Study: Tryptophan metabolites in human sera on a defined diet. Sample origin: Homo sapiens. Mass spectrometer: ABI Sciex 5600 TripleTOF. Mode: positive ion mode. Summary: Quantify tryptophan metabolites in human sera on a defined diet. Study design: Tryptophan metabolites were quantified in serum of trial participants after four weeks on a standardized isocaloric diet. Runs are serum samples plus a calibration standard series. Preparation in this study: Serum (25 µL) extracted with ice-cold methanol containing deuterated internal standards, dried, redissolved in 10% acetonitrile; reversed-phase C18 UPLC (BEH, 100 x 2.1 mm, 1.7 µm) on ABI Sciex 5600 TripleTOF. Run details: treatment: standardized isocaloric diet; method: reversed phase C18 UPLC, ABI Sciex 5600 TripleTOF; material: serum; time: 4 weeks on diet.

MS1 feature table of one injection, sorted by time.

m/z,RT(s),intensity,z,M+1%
365.341,1028,2.5e2,-,-
371.399,1028,2.4e2,-,-
255.224,1028,2.1e2,-,-
337.203,1028,2.1e2,-,-
357.187,1028,2.1e2,-,-
408.304,1028,2.1e2,-,-
236.191,1028,1.4e2,-,-
373.316,1028,1.3e2,-,-
215.147,1028,1.3e2,-,-
411.316,1028,1.3e2,-,-
398.390,1028,1.3e2,-,-
371.308,1028,1.2e2,-,-
231.201,1028,1.2e2,-,-
219.197,1028,1.1e2,-,-
412.010,1028,1.1e2,-,-
407.799,1028,1.1e2,-,-
408.797,1028,1.1e2,-,-
299.290,1028,1.1e2,-,-
280.265,1028,9.9e1,-,-
393.807,1028,9.7e1,-,-
435.395,1028,9.4e1,-,-
262.281,1028,9.2e1,-,-
319.230,1028,9.1e1,-,-
197.173,1028,6.8e1,-,-
54.036,1030,1.2e2,-,-
357.842,1030,1.2e2,-,-
313.177,1030,1.0e2,-,-
396.370,1030,8.4e1,-,-
273.285,1030,7.0e1,-,-
178.176,1030,5.7e1,-,-
421.372,1030,5.7e1,-,-
84.050,1030,5.6e1,-,-
487.408,1033,3.0e2,-,-
451.429,1033,2.3e2,-,-
437.396,1033,2.2e2,-,-
430.429,1033,1.7e2,-,-
367.343,1033,1.2e2,-,-
433.421,1033,9.5e1,-,-
432.443,1033,9.2e1,-,-
493.447,1033,7.7e1,-,-
401.392,1033,6.7e1,-,-
299.171,1035,5.9e2,-,-
375.334,1035,2.1e2,-,-
390.819,1035,1.8e2,-,-
250.205,1035,1.3e2,-,-
349.223,1035,9.6e1,-,-
199.114,1035,9.5e1,-,-
315.211,1035,8.2e1,-,-
84.966,1035,8.1e1,-,-
439.341,1035,4.3e1,-,-
74.065,1035,4.3e1,-,-
285.155,1040,1.7e2,-,-
403.825,1040,7.2e1,-,-
283.198,1042,6.4e1,-,-
264.301,1044,2.9e2,-,-
240.257,1044,2.5e2,-,-
151.162,1047,1.6e2,-,-
163.162,1047,1.2e2,-,-
111.089,1049,1.6e2,-,-
366.274,1049,1.4e2,-,-
285.516,1049,1.3e2,-,-
212.223,1051,5.2e2,-,-
270.305,1051,4.1e2,-,-
226.241,1051,3.8e2,-,-
198.204,1051,2.8e2,-,-
149.146,1051,2.6e2,-,-
135.129,1051,2.4e2,-,-
137.145,1051,2.4e2,-,-
156.153,1051,2.4e2,-,-
128.118,1051,2.1e2,-,-
177.182,1051,1.7e2,-,-
95.093,1051,1.7e2,-,-
123.127,1051,1.3e2,-,-
111.124,1051,1.3e2,-,-
97.109,1051,1.2e2,-,-
121.112,1051,1.1e2,-,-
139.125,1051,7.3e1,-,-
160.632,1053,5.1e2,-,-
342.315,1053,4.9e2,-,-
217.127,1053,4.4e2,-,-
219.233,1053,4.1e2,-,-
305.187,1053,3.5e2,-,-
415.318,1053,2.5e2,-,-
153.143,1053,2.3e2,-,-
391.377,1053,2.0e2,-,-
150.144,1053,1.5e2,-,-
68.016,1056,5.9e2,-,-
279.263,1056,1.7e2,-,-
136.126,1056,1.4e2,-,-
167.087,1056,9.7e1,-,-
491.432,1058,1.6e2,-,-
429.362,1058,1.1e2,-,-
108.090,1060,2.7e2,-,-
431.436,1060,2.3e2,-,-
412.825,1060,1.7e2,-,-
443.385,1060,8.7e1,-,-
396.371,1060,8.7e1,-,-
391.880,1060,7.9e1,-,-
125.106,1060,7.9e1,-,-
310.345,1060,6.8e1,-,-
488.414,1060,5.0e1,-,-
385.377,1063,3.9e2,2,60
433.381,1063,3.6e2,-,-
436.394,1063,2.1e2,-,-
479.389,1063,2.1e2,-,-
339.203,1063,1.8e2,-,-
370.353,1063,1.8e2,-,-
150.141,1063,1.7e2,-,-
280.294,1063,1.7e2,-,-
391.819,1063,1.4e2,-,-
398.387,1063,1.2e2,-,-
365.335,1063,1.0e2,-,-
167.050,1063,9.9e1,-,-
219.196,1063,9.8e1,-,-
359.334,1063,7.5e1,-,-
296.290,1063,5.7e1,-,-
313.309,1065,4.0e2,-,-
397.380,1065,1.3e2,-,-
393.376,1065,7.4e1,-,-
415.323,1067,1.5e2,-,-
390.818,1070,2.5e2,-,-
455.377,1070,1.5e2,-,-
156.153,1070,1.3e2,-,-
151.161,1070,1.3e2,-,-
301.287,1070,1.2e2,-,-
170.171,1070,1.2e2,-,-
165.179,1070,7.1e1,-,-
177.181,1070,6.7e1,-,-
212.223,1072,1.3e2,-,-
350.293,1072,9.1e1,-,-
427.294,1074,1.7e2,-,-
376.363,1074,1.3e2,-,-
191.199,1074,8.1e1,-,-
160.632,1076,2.7e2,-,-
250.202,1076,1.0e2,-,-
353.340,1079,6.4e2,2,48
207.158,1079,1.5e2,-,-
142.135,1079,9.1e1,-,-
178.179,1079,6.8e1,-,-
358.684,1081,4.4e2,-,-
221.177,1081,2.8e2,-,-
235.193,1081,2.4e2,-,-
401.313,1081,9.0e1,-,-
372.363,1081,6.8e1,-,-
193.143,1081,5.4e1,-,-
223.192,1081,4.7e1,-,-
185.134,1081,3.7e1,-,-
453.411,1083,7.9e1,-,-
445.422,1083,7.5e1,-,-
351.291,1083,4.5e1,-,-
339.199,1086,7.9e1,-,-
280.294,1086,7.6e1,-,-
391.380,1088,2.3e2,-,-
239.263,1088,2.0e2,-,-
319.231,1088,1.9e2,-,-
385.879,1088,1.8e2,-,-
315.292,1088,1.6e2,-,-
352.835,1088,1.2e2,-,-
303.251,1088,1.1e2,-,-
400.315,1088,1.1e2,-,-
391.823,1088,1.1e2,-,-
381.795,1088,9.9e1,-,-
341.345,1088,9.9e1,-,-
405.376,1088,8.4e1,-,-
356.837,1088,5.6e1,-,-
226.203,1088,5.4e1,-,-
380.798,1090,1.3e2,-,-
136.075,1090,8.4e1,-,-
295.186,1090,6.2e1,-,-
179.124,1090,5.8e1,-,-
351.350,1090,4.1e1,-,-
367.378,1093,1.5e2,-,-
419.359,1093,1.2e2,-,-
395.379,1093,1.2e2,-,-
355.325,1093,5.7e1,-,-
310.342,1093,5.5e1,-,-
299.293,1093,4.9e1,-,-
308.329,1095,3.4e2,-,-
185.095,1095,1.8e2,-,-
372.310,1095,1.8e2,-,-
384.341,1095,7.6e1,-,-
171.116,1095,6.1e1,-,-
92.044,1095,5.4e1,-,-
194.138,1095,4.2e1,-,-
109.093,1095,3.8e1,-,-
163.126,1095,3.1e1,-,-
465.405,1097,1.6e2,-,-
393.252,1097,7.9e1,-,-
381.323,1097,6.1e1,-,-
400.813,1099,1.3e2,-,-
123.109,1099,1.1e2,-,-
357.189,1099,7.8e1,-,-
368.385,1099,7.1e1,-,-
478.386,1102,6.6e2,-,-
319.299,1102,5.9e2,1,23
479.388,1102,3.4e2,-,-
342.240,1102,3.4e2,2,47
381.297,1102,3.2e2,-,-
315.289,1102,2.6e2,2,61
380.295,1102,2.5e2,-,-
447.388,1102,2.4e2,-,-
256.291,1102,2.3e2,-,-
322.300,1102,2.2e2,2,58
338.380,1102,2.0e2,1,23
301.275,1102,1.7e2,-,-
398.387,1102,1.4e2,-,-
324.364,1102,1.4e2,-,-
236.264,1102,1.4e2,-,-
383.336,1102,1.3e2,-,-
363.320,1102,1.3e2,2,54
309.238,1102,1.2e2,-,-
448.395,1102,1.2e2,-,-
447.435,1102,1.2e2,-,-
400.809,1102,1.2e2,-,-
408.797,1102,1.0e2,-,-
391.877,1102,9.8e1,-,-
340.205,1102,9.1e1,-,-
405.338,1102,8.9e1,-,-
280.193,1102,8.3e1,-,-
401.809,1102,8.3e1,-,-
242.309,1102,7.3e1,-,-
296.292,1102,7.1e1,-,-
364.318,1102,6.3e1,-,-
313.310,1102,5.8e1,-,-
137.144,1102,4.2e1,-,-
67.033,1104,4.5e2,-,-
52.021,1104,2.8e2,-,-
339.327,1104,2.3e2,-,-
352.332,1104,2.3e2,-,-
339.203,1104,1.4e2,-,-
368.426,1104,8.3e1,-,-
308.283,1104,7.3e1,-,-
271.147,1104,4.3e1,-,-
211.131,1104,3.7e1,-,-
326.416,1104,3.4e1,-,-
303.263,1106,1.9e2,-,-
179.161,1106,1.8e2,-,-
97.108,1106,1.1e2,-,-
153.142,1106,8.3e1,-,-
175.165,1106,8.1e1,-,-
195.143,1106,2.5e1,-,-
337.206,1109,4.2e2,-,-
211.192,1109,3.0e2,-,-
325.247,1109,2.7e2,-,-
225.209,1109,2.3e2,-,-
185.172,1109,2.0e2,-,-
193.178,1109,2.0e2,-,-
207.195,1109,1.9e2,-,-
171.155,1109,1.6e2,-,-
183.156,1109,1.5e2,-,-
111.126,1109,1.5e2,-,-
165.143,1109,1.5e2,-,-
199.188,1109,1.3e2,-,-
139.160,1109,1.3e2,-,-
125.144,1109,1.3e2,-,-
169.139,1109,1.1e2,-,-
181.175,1109,1.0e2,-,-
167.160,1109,8.7e1,-,-
161.147,1109,8.5e1,-,-
151.127,1109,8.4e1,-,-
189.182,1109,8.3e1,-,-
149.146,1109,8.2e1,-,-
221.212,1109,7.9e1,-,-
143.119,1109,7.9e1,-,-
378.796,1109,6.7e1,-,-
352.214,1109,6.4e1,-,-
121.112,1109,5.6e1,-,-
123.127,1109,5.6e1,-,-
155.121,1109,5.2e1,-,-
334.200,1109,5.1e1,-,-
257.203,1109,4.7e1,-,-
97.073,1109,4.1e1,-,-
393.340,1111,1.6e2,-,-
443.379,1111,9.1e1,-,-
475.431,1111,3.9e1,-,-
404.835,1113,7.5e1,-,-
367.345,1113,7.4e1,-,-
383.833,1113,7.2e1,-,-
342.740,1113,7.0e1,-,-
407.796,1113,6.1e1,-,-
357.185,1113,6.0e1,-,-
164.160,1113,5.4e1,-,-
373.309,1113,5.0e1,-,-
445.382,1113,5.0e1,-,-
105.963,1113,3.4e1,-,-
84.003,1113,3.1e1,-,-
283.313,1116,2.5e2,-,-
420.368,1116,7.1e1,-,-
437.406,1116,4.5e1,-,-
308.331,1120,2.6e2,-,-
315.211,1120,6.1e1,-,-
413.371,1120,5.8e1,-,-
369.341,1120,5.4e1,-,-
349.326,1120,4.6e1,-,-
279.124,1120,4.1e1,-,-
308.328,1122,3.6e2,-,-
55.045,1122,3.5e2,-,-
457.401,1122,9.4e1,-,-
370.350,1122,5.2e1,-,-
451.430,1125,1.4e2,-,-
441.350,1125,1.2e2,-,-
349.388,1125,6.0e1,-,-
394.344,1125,4.8e1,-,-
282.280,1125,4.6e1,-,-
417.420,1125,4.4e1,-,-
167.086,1127,1.2e2,-,-
421.380,1127,6.8e1,-,-
257.203,1127,5.2e1,-,-
51.013,1127,4.9e1,-,-
378.368,1127,4.7e1,-,-
121.112,1127,4.5e1,-,-
416.833,1127,4.3e1,-,-
213.136,1127,4.0e1,-,-
296.293,1127,3.7e1,-,-
241.276,1127,3.7e1,-,-
327.237,1127,3.2e1,-,-
371.359,1129,2.3e2,2,37
489.412,1129,1.6e2,-,-
487.416,1129,1.5e2,-,-
367.378,1129,1.4e2,-,-
436.393,1129,1.3e2,-,-
393.255,1129,1.0e2,-,-
423.392,1129,8.9e1,-,-
421.274,1129,7.3e1,-,-
321.244,1129,5.5e1,-,-
385.379,1132,3.8e2,1,15
124.098,1132,3.3e2,-,-
53.016,1132,2.7e2,-,-
150.142,1132,1.5e2,-,-
136.124,1132,1.3e2,-,-
54.036,1132,9.0e1,-,-
355.333,1132,7.5e1,-,-
199.115,1132,6.0e1,-,-
220.205,1132,5.0e1,-,-
478.386,1134,6.0e2,1,42
414.319,1134,5.8e2,1,23
399.816,1134,3.8e2,2,47
319.231,1134,3.7e2,-,-
305.191,1134,2.6e2,-,-
413.832,1134,2.4e2,-,-
390.817,1134,2.3e2,-,-
429.423,1134,2.2e2,-,-
391.826,1134,1.9e2,-,-
195.122,1134,1.9e2,-,-
283.315,1134,1.8e2,-,-
419.364,1134,1.7e2,-,-
356.336,1134,1.6e2,-,-
445.420,1134,1.5e2,1,29
284.324,1134,1.4e2,-,-
405.339,1134,1.3e2,-,-
165.107,1134,1.3e2,-,-
384.872,1134,1.2e2,-,-
231.202,1134,1.2e2,-,-
297.312,1134,1.2e2,-,-
349.224,1134,1.2e2,-,-
245.254,1134,1.1e2,-,-
363.324,1134,1.1e2,-,-
410.809,1134,9.4e1,-,-
427.298,1134,9.4e1,-,-
398.387,1134,9.0e1,2,67
371.402,1134,8.3e1,-,-
465.398,1134,8.1e1,-,-
371.144,1134,8.0e1,-,-
197.174,1134,7.9e1,-,-
417.826,1134,7.8e1,-,-
496.403,1134,7.5e1,-,-
275.195,1134,7.3e1,-,-
355.147,1134,6.6e1,-,-
262.181,1134,6.5e1,-,-
261.160,1134,6.5e1,-,-
328.359,1134,6.3e1,-,-
188.073,1134,6.2e1,-,-
240.221,1134,6.2e1,-,-
477.370,1134,6.2e1,-,-
185.132,1134,6.0e1,-,-
339.385,1134,5.7e1,-,-
229.166,1134,5.4e1,-,-
355.111,1134,5.3e1,-,-
350.295,1134,5.3e1,-,-
213.168,1134,5.1e1,-,-
311.179,1134,5.0e1,-,-
461.380,1134,4.9e1,-,-
88.119,1134,4.1e1,-,-
150.041,1134,3.9e1,-,-
397.381,1136,1.4e2,-,-
299.327,1136,1.2e2,-,-
279.260,1136,1.1e2,-,-
301.179,1136,5.3e1,-,-
56.015,1136,4.2e1,-,-
449.419,1139,7.5e1,-,-
320.233,1141,7.1e1,-,-
125.104,1141,6.1e1,-,-
243.157,1141,5.9e1,-,-
420.805,1141,5.3e1,-,-
171.096,1141,4.4e1,-,-
370.301,1143,6.2e2,2,56
299.330,1143,2.5e2,-,-
424.827,1143,2.4e2,2,59
244.217,1143,2.3e2,-,-
351.325,1143,2.3e2,2,34
